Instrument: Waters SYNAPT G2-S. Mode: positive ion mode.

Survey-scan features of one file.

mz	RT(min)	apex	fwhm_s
260.889	0.78	3.9e2	11
178.923	0.78	3.0e2	4
384.935	0.80	6.0e2	18
210.911	0.80	5.2e2	15
319.084	0.80	3.5e2	21
175.037	0.80	2.8e2	10
342.833	0.80	2.5e2	11
366.929	0.81	5.8e2	10
492.822	0.81	4.6e2	15
117.980	0.81	4.5e2	19
161.097	0.81	4.0e2	20
212.922	0.81	3.9e2	13
347.818	0.81	3.6e2	4
283.892	0.81	3.5e2	10
439.822	0.81	3.3e2	14
368.888	0.83	9.0e2	20
272.945	0.83	8.0e2	24
221.035	0.83	6.4e2	16
389.819	0.83	5.6e2	21
270.968	0.83	5.3e2	11
210.995	0.83	5.0e2	7
318.793	0.83	4.3e2	28
378.928	0.85	6.5e2	11
424.863	0.85	5.7e2	18
244.908	0.85	4.7e2	14
416.862	0.85	3.8e2	10
328.879	0.85	3.4e2	8
186.903	0.85	3.3e2	9
283.099	0.85	2.5e2	12
304.903	0.87	9.3e2	35
422.816	0.87	6.2e2	7
111.975	0.87	5.6e2	14
296.931	0.87	5.0e2	6
292.891	0.87	4.9e2	15
331.883	0.87	4.1e2	20
136.932	0.87	3.5e2	29
181.012	0.88	5.0e2	15
305.050	0.88	5.0e2	21
148.972	0.88	4.1e2	11
140.980	0.88	3.3e2	10
